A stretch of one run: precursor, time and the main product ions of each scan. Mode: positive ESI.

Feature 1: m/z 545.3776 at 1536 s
545.374	999

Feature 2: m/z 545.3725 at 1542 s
545.372	999

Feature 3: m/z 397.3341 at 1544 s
172.117	180
355.042	54
397.335	999

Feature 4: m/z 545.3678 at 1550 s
543.431	14
545.373	999

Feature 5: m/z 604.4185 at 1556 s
603.417	999
604.418	385

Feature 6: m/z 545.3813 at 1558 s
543.426	999

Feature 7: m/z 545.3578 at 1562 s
543.422	999

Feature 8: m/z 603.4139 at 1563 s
603.416	999

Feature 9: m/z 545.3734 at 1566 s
545.373	999

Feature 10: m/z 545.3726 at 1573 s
545.373	999

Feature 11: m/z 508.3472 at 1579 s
230.044	281
505.340	68
506.343	999
508.343	107

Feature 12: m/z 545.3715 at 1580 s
545.373	999

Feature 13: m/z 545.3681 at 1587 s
543.423	11
545.373	999

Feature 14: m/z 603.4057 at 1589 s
603.416	999

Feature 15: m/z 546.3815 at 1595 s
545.373	999
546.377	328

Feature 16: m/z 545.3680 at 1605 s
545.374	999

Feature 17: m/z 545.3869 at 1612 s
545.374	999

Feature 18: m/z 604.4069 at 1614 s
603.417	999
604.419	281

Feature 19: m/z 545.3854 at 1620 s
545.373	999

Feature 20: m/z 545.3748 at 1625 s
543.363	11
545.373	999

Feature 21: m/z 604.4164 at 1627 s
603.416	999
604.418	344

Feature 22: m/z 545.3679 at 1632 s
543.361	12
545.373	999

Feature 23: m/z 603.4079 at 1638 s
603.416	999

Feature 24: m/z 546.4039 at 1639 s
545.374	999
546.376	304

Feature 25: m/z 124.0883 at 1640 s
106.066	45
107.074	257
108.076	47
121.091	182
122.098	999
124.090	382

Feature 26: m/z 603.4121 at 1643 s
603.416	999

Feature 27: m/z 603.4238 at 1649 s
603.415	999

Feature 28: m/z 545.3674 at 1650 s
543.353	13
545.373	999

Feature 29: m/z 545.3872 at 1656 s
543.392	999

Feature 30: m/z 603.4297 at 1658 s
603.416	999

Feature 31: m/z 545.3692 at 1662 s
226.953	10
545.373	999

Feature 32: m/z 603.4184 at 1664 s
603.417	999

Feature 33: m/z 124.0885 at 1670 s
106.066	117
107.073	221
108.078	48
121.090	143
122.098	999
124.089	537

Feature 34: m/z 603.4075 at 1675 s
603.415	999
603.496	27

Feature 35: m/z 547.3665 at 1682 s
545.373	999

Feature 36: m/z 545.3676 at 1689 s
544.368	11
545.374	999

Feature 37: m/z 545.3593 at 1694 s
226.954	855
543.345	999

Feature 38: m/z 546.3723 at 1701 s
226.954	51
546.376	999

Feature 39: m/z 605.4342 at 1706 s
603.415	999

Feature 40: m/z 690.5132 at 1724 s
226.954	37
689.005	20
690.513	999

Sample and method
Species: Desmonostoc sp.
MS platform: impact
Preparation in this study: Cyanobacterial extracts fractionated by activity-guided chromatography; bioactive fractions analysed by LC-HRMS/MS (Bruker impact QTOF) and GNPS dereplication.
This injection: fraction: BA4; strain: Cc2 (strain 142)
Project: Fractionation of strain 142 and 5
